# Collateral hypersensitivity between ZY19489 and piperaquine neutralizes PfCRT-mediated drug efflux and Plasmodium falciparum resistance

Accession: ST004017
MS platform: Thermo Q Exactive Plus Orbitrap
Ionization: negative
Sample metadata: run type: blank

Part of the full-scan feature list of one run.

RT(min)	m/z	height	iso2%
7.90	157.012	8.3e4	-
7.94	281.041	9.7e4	-
7.94	116.036	6.0e4	-
7.95	94.981	7.7e4	-
7.95	119.016	6.4e4	-
7.95	227.030	5.4e4	-
7.98	128.036	1.2e5	-
7.98	225.114	5.4e4	-
8.06	150.024	1.2e5	-
8.06	175.098	6.4e4	-
8.07	185.044	1.4e5	-
8.07	197.023	9.1e4	-
8.10	149.047	6.1e4	-
8.14	133.051	3.2e5	-
8.16	318.246	5.0e4	-
8.24	159.067	9.4e4	-
8.24	190.053	6.2e4	-
8.25	196.027	8.6e4	-
8.25	165.039	7.9e4	-
8.30	147.047	9.1e4	-
8.30	305.024	5.1e4	-
8.32	119.035	1.4e5	-
8.33	225.114	5.7e4	-
8.34	158.083	7.6e4	-
8.37	209.005	1.1e5	-
8.39	177.022	7.6e4	-
8.40	165.039	8.1e4	-
8.40	178.019	5.0e4	-
8.43	219.144	9.0e4	-
8.47	225.114	5.6e4	-
8.48	174.046	4.8e4	-
8.52	151.023	1.5e5	-
8.53	133.051	7.4e4	-
8.56	176.038	1.8e5	-
8.56	194.031	7.0e4	-
8.56	225.114	5.6e4	-
8.57	195.027	7.4e4	-
8.58	219.144	8.3e4	-
8.61	165.039	7.4e4	-
8.65	159.011	5.6e4	-
8.66	175.042	1.7e5	-
8.66	225.114	5.2e4	-
8.75	113.025	7.4e4	-
8.75	131.035	7.3e4	-
8.78	165.039	7.2e4	-
8.78	140.987	4.9e4	-
8.80	219.088	2.0e5	-
8.83	127.002	4.6e5	-
8.83	223.021	2.4e5	-
8.83	116.973	9.0e4	-
8.83	156.991	6.3e4	-
8.83	225.114	4.8e4	-
8.93	205.072	5.3e4	-
8.96	161.046	1.3e5	-
8.99	150.027	5.7e4	-
8.99	225.114	4.9e4	-
9.02	177.022	8.0e4	-
9.02	190.109	4.8e4	-
9.04	105.017	2.5e5	-
9.04	112.986	1.2e5	-
9.04	121.031	7.0e4	-
9.05	85.029	6.0e4	-
9.08	181.028	7.3e4	-
9.11	219.144	9.2e4	-
9.13	177.021	7.2e4	-
9.15	119.035	9.6e4	-
9.16	129.020	8.0e4	-
9.16	145.051	5.7e4	-
9.20	204.125	1.1e5	-
9.22	88.049	1.2e5	-
9.22	219.144	1.0e5	-
9.25	140.109	9.7e4	-
9.29	146.966	1.1e5	-
9.30	326.194	2.2e5	-
9.30	143.992	9.9e4	-
9.31	243.900	5.3e4	-
9.39	262.167	5.6e4	-
9.39	140.986	4.8e4	-
9.41	306.193	8.2e4	-
9.44	117.056	1.3e5	-
9.44	177.022	7.6e4	-
9.45	134.048	1.5e5	-
9.45	219.144	1.0e5	-
9.47	280.177	1.1e5	-
9.71	217.004	4.2e5	-
9.71	219.144	6.6e4	-
9.83	171.103	3.8e5	-
9.85	219.144	6.4e4	-
9.92	214.182	3.9e5	-
9.93	219.144	6.7e4	-
10.06	322.188	8.4e4	-
10.06	177.022	4.9e4	-
10.07	308.209	9.6e4	-
10.19	219.144	6.7e4	-
10.24	161.046	5.9e4	-
10.29	219.144	6.9e4	-
10.30	171.103	4.3e5	-
10.45	127.040	7.3e4	-
10.48	251.076	7.8e4	-
10.48	227.054	5.1e4	-
